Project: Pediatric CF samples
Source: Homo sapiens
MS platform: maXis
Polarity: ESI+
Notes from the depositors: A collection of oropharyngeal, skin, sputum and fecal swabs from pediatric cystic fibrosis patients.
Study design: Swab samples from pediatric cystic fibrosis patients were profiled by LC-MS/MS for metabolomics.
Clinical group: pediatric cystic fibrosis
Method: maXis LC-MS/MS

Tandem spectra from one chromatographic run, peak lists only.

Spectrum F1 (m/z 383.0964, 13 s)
m_z = [105.0297,149.0558,150.0578,181.0311,199.0423,207.0491,225.0586,333.2488,355.0986,383.0990];
rel = [58,100,11,11,33,7,18,14,7,9];

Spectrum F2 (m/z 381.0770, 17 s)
m_z = [98.9715,128.1000,145.1299,149.0573,161.0253,173.0250,178.0308,203.0489,293.0823,365.1013];
rel = [5,8,10,5,11,10,5,100,8,6];

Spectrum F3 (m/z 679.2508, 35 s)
m_z = [337.1025,338.1061,365.1335,366.1395,367.1443];
rel = [58,11,100,19,3];

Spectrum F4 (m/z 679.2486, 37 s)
m_z = [337.1020,338.1055,365.1340,366.1376];
rel = [48,10,100,23];

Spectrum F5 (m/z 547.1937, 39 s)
m_z = [233.0747,234.0823,337.1034,338.1095];
rel = [11,3,100,14];

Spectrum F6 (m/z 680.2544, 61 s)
m_z = [337.1026,338.1038,365.1341,366.1359];
rel = [56,11,100,33];

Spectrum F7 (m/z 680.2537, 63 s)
m_z = [337.1027,338.1044,365.1351,366.1387,367.1387];
rel = [50,8,100,21,7];

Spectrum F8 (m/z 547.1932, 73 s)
m_z = [233.0780,337.1030,338.1063,339.1006];
rel = [18,100,23,3];

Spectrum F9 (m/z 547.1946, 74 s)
m_z = [233.0758,337.1021,338.1053];
rel = [18,100,27];

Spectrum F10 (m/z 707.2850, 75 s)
m_z = [163.0679,167.0387,174.0448,337.1151,365.1338,366.1374,390.9925,469.5509,510.3198,544.0234];
rel = [4,5,5,10,100,19,5,7,6,5];

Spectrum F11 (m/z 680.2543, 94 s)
m_z = [337.1027,338.1079,365.1336,366.1374,367.1445];
rel = [44,14,100,20,4];

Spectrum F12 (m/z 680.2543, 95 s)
m_z = [243.0939,337.1026,338.1083,339.1174,365.1347,366.1379,367.1443];
rel = [3,62,10,4,100,27,4];

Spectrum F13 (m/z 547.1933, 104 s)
m_z = [233.0746,337.1007,338.1047];
rel = [14,100,16];

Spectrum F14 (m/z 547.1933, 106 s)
m_z = [233.0742,234.0785,234.1008,281.8850,337.1042,338.1073];
rel = [13,6,3,3,100,37];

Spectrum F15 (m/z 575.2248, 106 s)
m_z = [233.0779,261.1059,317.0295,324.9817,337.1043,338.1053,339.2126,365.1324,366.1434,429.0213];
rel = [9,22,5,7,47,18,6,100,14,5];

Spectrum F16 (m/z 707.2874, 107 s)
m_z = [125.1345,163.0720,183.0929,328.8881,365.1349,366.1367,366.9227,480.9752,491.9789,656.8752];
rel = [5,7,11,5,100,33,5,5,5,5];

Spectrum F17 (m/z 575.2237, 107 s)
m_z = [149.0534,164.9121,261.1067,262.1096,337.1005,358.1618,365.1327,366.1408,417.9785,523.1705];
rel = [10,8,24,6,73,6,100,31,6,6];

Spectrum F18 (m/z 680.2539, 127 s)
m_z = [337.1026,338.1070,365.1336,366.1382,367.1406];
rel = [49,12,100,19,3];

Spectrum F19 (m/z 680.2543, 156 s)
m_z = [337.1014,338.1046,365.1329,366.1361];
rel = [46,11,100,25];

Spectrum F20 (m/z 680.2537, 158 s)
m_z = [337.1021,338.1057,365.1336,366.1358];
rel = [46,9,100,21];

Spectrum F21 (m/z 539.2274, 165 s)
m_z = [223.1423,224.1465,225.1079,226.1102,300.0557,337.1023,338.1057,339.1048,365.1307,383.0792];
rel = [17,5,33,5,3,100,15,5,5,4];

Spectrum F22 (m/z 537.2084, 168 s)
m_z = [149.0557,223.1344,225.1085,337.0584,337.1003,338.1045,365.1378,535.1823];
rel = [4,6,10,4,100,20,6,3];

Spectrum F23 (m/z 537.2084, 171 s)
m_z = [223.0947,225.1100,252.0402,279.0836,337.1025,338.1041,365.1403,385.1055];
rel = [5,11,3,3,100,17,5,3];

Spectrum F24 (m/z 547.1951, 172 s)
m_z = [183.0617,225.0649,233.0751,235.0930,292.3130,337.1045,338.1061,339.1045,365.1318,489.1319];
rel = [3,3,16,3,3,100,35,4,6,3];

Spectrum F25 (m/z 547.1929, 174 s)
m_z = [105.0282,149.0572,233.0784,337.1034,338.1061,339.1086];
rel = [5,6,12,100,27,4];

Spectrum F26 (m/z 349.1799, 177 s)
m_z = [105.0327,106.0613,110.0273,125.0546,127.0313,153.0509,154.0617,155.0628,185.0768,349.1822];
rel = [14,25,14,56,18,99,45,22,94,100];

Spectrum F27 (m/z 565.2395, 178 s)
m_z = [149.0602,251.1230,252.1251,253.1072,337.1064,338.1058,365.1338];
rel = [3,100,11,5,17,4,9];

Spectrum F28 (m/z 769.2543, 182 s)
m_z = [123.0432,139.0363,165.0549,185.0767,197.0821,291.0846,292.0938,501.1566,517.1261,545.1605];
rel = [21,44,17,22,12,100,24,15,14,9];

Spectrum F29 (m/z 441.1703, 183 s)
m_z = [123.0767,143.0205,159.0775,185.0355,201.0369,212.9981,213.0256,219.0134,233.0720,441.1727];
rel = [10,10,16,35,10,10,12,10,20,100];

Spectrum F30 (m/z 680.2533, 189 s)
m_z = [337.1022,338.1068,365.1336,366.1379,367.1410];
rel = [47,10,100,22,3];

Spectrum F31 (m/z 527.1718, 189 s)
m_z = [105.0302,149.0544,267.1119,281.1348,283.1480,284.1519,329.0823,465.1745,525.2844,527.1741];
rel = [14,17,16,19,100,13,19,24,73,74];

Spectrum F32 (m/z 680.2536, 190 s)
m_z = [337.1026,338.1072,365.1336,366.1355,367.1404];
rel = [47,9,100,20,6];

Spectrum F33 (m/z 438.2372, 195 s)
m_z = [119.0168,179.0745,181.0229,205.1132,233.0710,237.0771,242.0771,279.1252,337.1059,438.2383];
rel = [20,24,21,21,33,27,21,23,21,100];

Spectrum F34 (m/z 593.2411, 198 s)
m_z = [251.1218,253.1336,281.1322,283.1505,285.1292,337.1032,349.1084,365.1346,447.1789,593.2379];
rel = [18,10,55,21,12,37,25,38,17,100];

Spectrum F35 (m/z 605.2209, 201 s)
m_z = [153.0510,181.0452,263.1247,265.1354,267.1563,291.1177,295.1456,337.0972,365.1340,605.2256];
rel = [14,15,13,15,68,17,13,39,96,100];

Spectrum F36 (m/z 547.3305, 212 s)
m_z = [107.0829,181.0448,189.0663,233.0764,234.0794,265.1354,267.1535,337.1016,338.1038,401.1498];
rel = [8,8,7,28,9,6,9,100,18,16];

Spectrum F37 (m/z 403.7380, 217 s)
m_z = [89.0568,105.0523,133.0805,164.0870,177.1080,181.0441,221.1298,222.1367,267.1538,402.2241];
rel = [99,61,100,64,60,65,54,72,61,55];

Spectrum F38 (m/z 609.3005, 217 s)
m_z = [160.0381,267.1544,268.1573,293.1312,337.1006,365.1333,365.1894,366.1401];
rel = [4,100,13,4,6,19,4,4];

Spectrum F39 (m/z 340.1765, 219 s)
m_z = [105.0302,163.0718,181.0461,215.0204,229.0808,251.1097,267.1532,313.0955,338.1113,338.1703];
rel = [79,47,100,16,15,12,16,12,17,18];

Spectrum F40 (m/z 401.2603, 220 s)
m_z = [89.0564,133.0802,177.1075,181.0479,207.0578,229.0877,237.1006,295.1391,319.1095,399.3073];
rel = [25,100,35,29,24,21,19,18,23,44];

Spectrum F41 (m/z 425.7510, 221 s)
m_z = [89.0545,133.0822,137.0559,167.0665,177.1085,180.9844,181.0468,215.0175,221.1327,283.1753];
rel = [18,45,18,100,24,19,22,15,12,15];

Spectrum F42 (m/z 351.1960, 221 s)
m_z = [89.0563,160.0371,166.0787,177.1064,188.0924,197.0094,215.0169,229.0357,270.0652,307.1342];
rel = [90,100,56,54,68,73,70,44,86,90];

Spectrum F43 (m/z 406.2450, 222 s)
m_z = [105.0277,133.0806,161.0548,163.0705,167.0636,181.0857,221.1358,229.0349,265.1578,404.2067];
rel = [22,100,28,27,34,21,26,29,26,30];

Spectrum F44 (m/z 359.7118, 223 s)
m_z = [105.0287,106.0326,133.0796,144.0747,163.0718,164.0720,181.0444,233.0657,237.0246,284.1323];
rel = [48,12,6,6,100,11,34,6,6,7];

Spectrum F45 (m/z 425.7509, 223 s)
m_z = [89.0564,131.0411,133.0828,167.0637,168.0688,177.1103,179.0671,193.0826,219.0974,221.1355];
rel = [24,18,100,46,21,83,20,25,18,39];

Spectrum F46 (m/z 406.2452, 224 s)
m_z = [89.0546,133.0824,137.0515,167.0648,177.1056,215.0173,233.0708,277.1022,403.2036,404.2164];
rel = [51,100,24,37,33,19,20,18,27,28];

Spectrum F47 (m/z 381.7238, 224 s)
m_z = [89.0547,120.0768,133.0827,177.1099,178.1127,218.0939,233.0755,277.0906,321.1155,359.1847];
rel = [39,15,100,67,24,16,25,27,15,33];

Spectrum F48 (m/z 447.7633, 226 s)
m_z = [89.0541,133.0821,144.0710,177.1088,221.1358,239.1442,263.0736,283.1710,285.1130,319.1036];
rel = [33,100,13,93,29,13,23,21,20,31];

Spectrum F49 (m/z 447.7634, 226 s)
m_z = [89.0560,133.0822,144.0747,177.1088,221.1367,283.1703,285.1161,301.0952,319.1047,445.1816];
rel = [35,100,13,64,20,20,14,19,30,16];

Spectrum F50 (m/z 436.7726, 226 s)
m_z = [89.0549,111.0692,131.0685,133.0826,177.1084,187.0708,221.1345,233.0780,265.1444,319.1042];
rel = [83,21,17,100,27,16,17,15,18,18];

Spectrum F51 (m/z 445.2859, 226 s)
m_z = [89.0517,124.0793,133.0816,177.1104,221.1319,233.0832,263.0837,283.1696,319.1051,327.1980];
rel = [19,10,100,48,14,10,14,15,34,10];

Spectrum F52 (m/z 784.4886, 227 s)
m_z = [89.0552,131.0672,133.0819,134.0847,175.0921,177.1085,219.1210,221.1349,767.4689,784.4977];
rel = [34,24,100,17,22,71,13,22,46,59];

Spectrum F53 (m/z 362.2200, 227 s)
m_z = [105.0297,106.0357,137.0562,163.0720,164.0765,165.0826,207.0904,263.0738,289.1355,319.1071];
rel = [49,6,9,100,14,4,5,6,5,9];

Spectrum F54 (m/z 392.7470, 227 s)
m_z = [89.0542,133.0803,167.0678,177.1098,180.0821,193.0779,195.1238,234.0954,281.1155,391.2111];
rel = [29,100,17,13,21,16,18,18,16,14];

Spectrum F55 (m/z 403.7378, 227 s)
m_z = [89.0556,133.0813,163.0752,167.0726,177.1083,196.0845,251.0764,283.1721,319.1074,381.1938];
rel = [58,100,24,27,83,19,25,31,28,38];

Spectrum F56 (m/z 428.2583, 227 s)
m_z = [89.0559,102.0628,133.0818,177.1067,221.1337,239.1443,247.0984,283.1740,425.7290,426.1996];
rel = [77,23,100,55,23,21,23,27,54,24];

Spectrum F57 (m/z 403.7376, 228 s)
m_z = [89.0560,133.0821,134.0876,144.0733,177.1081,221.1376,233.0707,277.0919,283.1709,284.1372];
rel = [34,100,8,10,47,12,9,11,23,10];

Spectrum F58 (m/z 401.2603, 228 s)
m_z = [89.0546,133.0824,144.0717,167.0652,177.1082,221.1339,283.1728,330.1061,381.1913,383.1483];
rel = [34,100,7,7,61,20,11,8,11,8];

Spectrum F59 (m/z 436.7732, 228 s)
m_z = [89.0547,133.0825,177.1090,221.1360,239.1473,392.1943,403.2065,403.7034,414.1966,414.7014];
rel = [35,100,45,28,17,20,81,27,31,19];

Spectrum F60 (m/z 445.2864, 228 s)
m_z = [89.0556,115.0356,131.0646,133.0439,133.0829,144.0754,177.1096,221.1376,233.0760,283.1754];
rel = [43,18,22,12,100,13,60,32,17,17];

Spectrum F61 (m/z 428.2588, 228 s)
m_z = [89.0546,133.0820,166.0824,177.1089,195.1197,221.1364,283.1729,403.2062,425.2231,425.7328];
rel = [41,100,21,75,19,22,30,39,46,21];

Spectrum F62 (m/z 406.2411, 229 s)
m_z = [89.0558,133.0818,177.1072,221.1345,239.1465,283.1709,331.1706,403.2064,403.7059,404.2112];
rel = [33,100,40,16,10,15,17,33,50,17];

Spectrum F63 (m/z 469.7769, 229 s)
m_z = [89.0572,102.0625,133.0818,144.0750,177.1080,188.0987,221.1345,265.1381,277.0943,283.1749];
rel = [22,19,100,28,61,15,20,11,11,32];

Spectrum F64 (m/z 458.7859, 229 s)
m_z = [89.0545,115.0725,133.0834,177.1087,221.1377,239.1425,425.2233,425.7200,436.2094,457.2307];
rel = [39,24,100,88,32,19,52,30,32,19];

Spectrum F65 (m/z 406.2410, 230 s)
m_z = [89.0560,102.0628,133.0837,177.0077,177.1090,178.1100,231.1033,240.1052,272.1469,403.7039];
rel = [50,21,100,25,75,24,21,21,96,53];

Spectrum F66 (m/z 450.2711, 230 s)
m_z = [89.0556,133.0827,177.1090,221.1347,239.1438,265.1572,283.1724,447.2342,447.7337,448.2412];
rel = [43,100,38,20,18,9,20,41,52,21];

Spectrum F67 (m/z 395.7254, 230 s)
m_z = [133.0812,137.0532,167.0644,177.1081,193.0757,203.1458,233.0812,251.1220,271.1122,394.1997];
rel = [40,49,100,89,30,36,34,31,35,30];

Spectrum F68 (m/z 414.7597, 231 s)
m_z = [89.0555,133.0821,134.0883,155.0970,166.0815,177.1073,178.1128,221.1373,239.1481,283.1721];
rel = [43,100,12,6,12,58,6,14,9,14];

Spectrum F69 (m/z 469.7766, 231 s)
m_z = [89.0547,124.0745,133.0815,144.0723,177.1084,210.1098,221.1335,239.1447,265.1631,283.1693];
rel = [33,9,100,10,57,10,16,10,9,15];

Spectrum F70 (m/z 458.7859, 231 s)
m_z = [89.0555,133.0818,177.1077,221.1345,251.0787,332.0980,425.2183,425.7233,426.2214,436.2111];
rel = [45,100,41,14,19,15,60,26,12,36];

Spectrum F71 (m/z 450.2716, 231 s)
m_z = [89.0553,133.0824,177.1084,239.1463,283.1732,425.2198,425.7110,447.2325,447.7385,448.2315];
rel = [31,100,78,17,23,28,13,45,23,30];

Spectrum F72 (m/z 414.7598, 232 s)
m_z = [89.0555,102.0630,133.0817,134.0833,144.0677,177.1107,178.1095,210.1071,221.1325,239.1459];
rel = [29,13,100,6,7,48,7,10,7,7];

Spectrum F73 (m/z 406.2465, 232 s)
m_z = [89.0546,93.0638,133.0827,153.0491,177.1076,257.0435,272.1468,273.1503,283.1653,299.1213];
rel = [34,5,47,5,16,6,100,17,6,4];

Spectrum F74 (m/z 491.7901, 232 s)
m_z = [89.0554,133.0830,144.0735,166.0868,177.1086,178.1127,188.0973,210.1139,221.1341,283.1715];
rel = [34,100,13,12,82,11,10,10,18,36];

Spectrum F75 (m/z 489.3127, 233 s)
m_z = [89.0551,133.0823,144.0729,166.0847,177.1072,178.1092,221.1387,239.1490,283.1724,309.1894];
rel = [24,100,19,15,61,7,25,7,23,9];

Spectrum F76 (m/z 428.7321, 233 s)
m_z = [89.0547,102.0616,133.0820,177.1115,178.1126,239.1448,245.0656,263.0778,425.7242,428.7313];
rel = [40,16,66,22,10,10,12,14,14,100];

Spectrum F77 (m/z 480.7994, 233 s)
m_z = [89.0538,133.0818,134.0845,146.0911,177.1091,221.1348,283.1696,436.2121,447.2328,458.2274];
rel = [29,100,16,12,55,18,14,10,16,24];

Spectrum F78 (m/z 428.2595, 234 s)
m_z = [89.0555,102.0636,124.0766,133.0820,177.1087,221.1361,239.1448,245.0665,263.0810,334.0981];
rel = [43,11,15,100,46,9,8,11,13,9];

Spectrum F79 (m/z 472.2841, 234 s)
m_z = [89.0546,133.0819,177.1095,221.1334,245.0685,263.0762,283.1727,415.1608,469.2476,469.7538];
rel = [55,100,70,40,28,53,33,60,69,54];

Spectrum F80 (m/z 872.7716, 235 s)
m_z = [89.0787,131.1000,133.1169,175.1391,177.1557,221.1929,265.2308,855.7406,856.7438,872.7713];
rel = [21,11,87,15,66,17,12,40,18,100];

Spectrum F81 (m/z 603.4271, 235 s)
m_z = [227.1165,245.1320,263.1473,264.1528,281.1641,365.2289,415.2708,416.2753,417.2748,433.2877];
rel = [15,27,78,6,7,5,100,25,4,8];

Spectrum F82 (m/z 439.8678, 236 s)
m_z = [89.0771,133.1163,177.1561,210.1618,211.1468,221.1940,261.1763,268.1636,283.2465,437.3647];
rel = [35,100,74,22,21,19,19,26,19,38];

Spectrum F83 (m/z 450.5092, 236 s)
m_z = [80.0904,89.1015,102.1163,124.1417,133.1526,177.2015,221.2509,239.2708,283.3230,447.4746];
rel = [7,38,15,11,100,29,7,8,11,6];

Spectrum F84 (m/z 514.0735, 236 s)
m_z = [89.1013,133.1524,134.1565,166.1758,177.2023,188.1984,221.2521,265.3040,283.3207,309.3526];
rel = [28,100,10,10,74,15,32,16,22,11];

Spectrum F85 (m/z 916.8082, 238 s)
m_z = [89.0770,131.1011,133.1174,175.1386,177.1558,221.1919,309.2683,899.7800,900.7849,916.8085];
rel = [16,14,90,15,77,20,15,47,11,100];

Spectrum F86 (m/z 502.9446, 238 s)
m_z = [89.0793,133.1171,177.1555,501.3393];
rel = [5,17,10,100];

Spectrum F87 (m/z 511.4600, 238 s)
m_z = [89.0786,102.0908,133.1167,134.1209,144.1115,177.1546,188.1492,199.1765,221.1934,283.2472];
rel = [34,13,100,10,16,78,11,10,32,23];

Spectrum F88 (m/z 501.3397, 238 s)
m_z = [89.0777,107.0729,133.1158,159.0344,177.0478,185.0954,259.1566,268.1605,469.3718,501.3394];
rel = [5,11,13,4,3,3,4,4,7,100];

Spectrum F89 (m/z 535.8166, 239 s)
m_z = [89.0543,131.0662,133.0817,134.0858,144.0719,166.0873,177.1083,188.1002,221.1347,283.1719];
rel = [31,11,100,12,12,20,66,9,25,18];

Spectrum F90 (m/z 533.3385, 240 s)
m_z = [89.0544,133.0813,134.0862,175.0914,177.1083,221.1370,239.1425,243.1512,283.1707,309.1876];
rel = [22,100,9,13,75,26,8,8,22,11];

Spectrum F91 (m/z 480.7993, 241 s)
m_z = [89.0553,107.0463,133.0814,175.0928,177.1096,221.1373,251.0727,281.1540,287.0478,289.0440];
rel = [33,26,100,10,53,17,16,15,17,10];

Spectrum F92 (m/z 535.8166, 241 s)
m_z = [89.0549,117.0868,133.0824,144.0729,166.0872,177.1088,188.0978,199.1223,221.1353,283.1728];
rel = [19,9,100,10,8,57,8,9,20,20];

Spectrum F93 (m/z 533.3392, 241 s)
m_z = [89.0542,133.0817,134.0854,166.0851,177.1083,178.1127,188.1002,221.1342,283.1726,323.1436];
rel = [21,100,8,13,67,10,11,29,18,10];

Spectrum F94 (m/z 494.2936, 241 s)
m_z = [89.0550,124.0762,133.0816,177.1092,181.0457,267.0508,283.1741,285.0638,303.0273,388.1062];
rel = [34,13,100,39,23,16,17,23,20,32];

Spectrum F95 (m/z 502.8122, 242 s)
m_z = [89.0556,133.0822,177.1089,221.1358,233.0755,267.0509,283.1733,285.0614,295.0460,313.0578];
rel = [33,100,60,22,16,16,12,24,46,61];

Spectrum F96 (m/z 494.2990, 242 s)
m_z = [89.0558,107.0445,133.0601,133.0816,177.1089,181.0454,267.0518,285.0619,303.0283,388.1077];
rel = [34,37,29,100,41,66,29,57,44,46];

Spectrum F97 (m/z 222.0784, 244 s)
m_z = [105.0286,121.0277,145.0095,163.0281,181.0328,182.0379,199.0416,200.0451,201.0404,215.0149];
rel = [38,7,8,8,32,10,100,15,12,11];

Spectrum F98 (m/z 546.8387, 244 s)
m_z = [89.0548,133.0820,177.1078,181.0464,221.1358,233.0750,337.1017,338.1048];
rel = [5,20,14,3,4,10,100,20];

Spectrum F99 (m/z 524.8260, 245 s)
m_z = [89.0554,133.0823,175.0929,177.1087,181.0461,188.1003,199.1229,221.1364,239.1458,283.1720];
rel = [32,100,9,76,14,7,12,27,8,12];

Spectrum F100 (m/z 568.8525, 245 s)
m_z = [89.0549,133.0821,166.0829,175.0928,177.1086,199.1237,221.1338,265.1619,283.1744,546.2747];
rel = [21,100,7,7,62,10,33,8,15,8];

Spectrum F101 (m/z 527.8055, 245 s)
m_z = [87.0388,89.0555,131.0662,133.0826,166.0856,177.1084,181.0461,188.0970,221.1336,283.1705];
rel = [14,22,12,100,13,55,43,11,17,25];

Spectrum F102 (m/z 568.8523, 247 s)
m_z = [89.0544,133.0819,155.0948,175.0918,177.1090,199.1227,221.1352,239.1455,283.1729,309.1883];
rel = [27,100,9,7,66,8,22,8,10,8];

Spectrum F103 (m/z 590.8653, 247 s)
m_z = [89.0565,133.0821,177.1092,221.1362,265.1635,283.1745,309.1894,337.1034,353.2157,557.2990];
rel = [20,100,81,23,8,11,11,16,10,23];

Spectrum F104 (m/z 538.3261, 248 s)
m_z = [89.0556,131.0646,133.0825,146.0875,148.0587,177.1074,221.1321,337.1020,423.2189,484.3029];
rel = [27,13,100,16,31,40,27,20,14,43];

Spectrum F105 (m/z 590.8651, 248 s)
m_z = [89.0554,133.0819,134.0852,155.0940,175.0911,177.1085,221.1371,283.1736,309.1871,337.1023];
rel = [31,100,10,16,9,83,29,16,10,13];

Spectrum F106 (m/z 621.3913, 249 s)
m_z = [89.0555,133.0816,144.0729,166.0872,177.1081,210.1116,221.1346,265.1574,283.1704,309.1891];
rel = [22,100,14,16,60,13,23,11,22,10];

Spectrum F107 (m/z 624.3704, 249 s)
m_z = [89.0547,133.0823,144.0745,166.0865,177.1086,188.1005,210.1126,221.1354,265.1609,283.1720];
rel = [24,100,22,19,92,27,15,40,18,21];

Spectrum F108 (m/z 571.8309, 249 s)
m_z = [89.0547,131.0662,133.0820,144.0740,155.0959,177.1082,221.1346,283.1734,337.1088,365.1342];
rel = [40,12,95,10,13,60,37,31,20,100];

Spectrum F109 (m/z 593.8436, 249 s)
m_z = [89.0546,133.0820,134.0851,175.0938,177.1083,221.1357,265.1628,283.1738,337.1027,365.1328];
rel = [20,100,6,7,71,25,9,18,9,11];

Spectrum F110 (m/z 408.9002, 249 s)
m_z = [89.0544,133.0821,134.0865,152.0580,174.0686,177.1085,178.1118,240.1084,262.1229,283.1770];
rel = [44,100,22,25,20,55,27,22,28,27];

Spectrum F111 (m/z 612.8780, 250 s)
m_z = [89.0550,133.0822,175.0924,177.1084,178.1142,199.1228,221.1350,243.1500,265.1618,283.1747];
rel = [19,100,9,63,6,7,23,6,6,11];

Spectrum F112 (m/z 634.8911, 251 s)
m_z = [89.0537,133.0813,134.0838,175.0909,177.1077,199.1231,221.1360,239.1400,265.1599,337.0993];
rel = [26,100,13,12,62,16,24,12,18,11];

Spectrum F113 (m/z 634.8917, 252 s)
m_z = [89.0556,133.0824,134.0837,177.1095,199.1231,221.1354,239.1458,283.1767,309.1891,327.1973];
rel = [22,100,10,69,12,29,10,15,14,11];

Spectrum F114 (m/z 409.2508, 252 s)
m_z = [89.0531,105.0311,127.0714,133.0824,177.1081,209.0638,213.0644,389.1944,407.1996,409.2487];
rel = [38,17,20,100,51,28,18,17,18,23];

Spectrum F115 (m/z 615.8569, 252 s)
m_z = [89.0545,131.0640,133.0823,166.0887,177.1092,199.1244,221.1340,265.1628,283.1721,337.1009];
rel = [15,14,85,15,100,15,29,17,16,24];

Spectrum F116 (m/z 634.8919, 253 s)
m_z = [89.0546,133.0815,177.1086,199.1192,219.1225,221.1361,265.1600,283.1721,309.1911,327.1942];
rel = [20,100,72,8,12,34,10,9,9,9];

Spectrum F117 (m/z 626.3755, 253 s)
m_z = [87.0405,89.0553,133.0829,155.0934,177.1086,188.1025,221.1353,243.1472,283.1726,623.8675];
rel = [18,71,94,19,100,15,34,17,31,20];

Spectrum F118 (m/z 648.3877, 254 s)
m_z = [133.0824,149.0568,177.1081,337.1026,338.1080];
rel = [12,7,7,100,13];
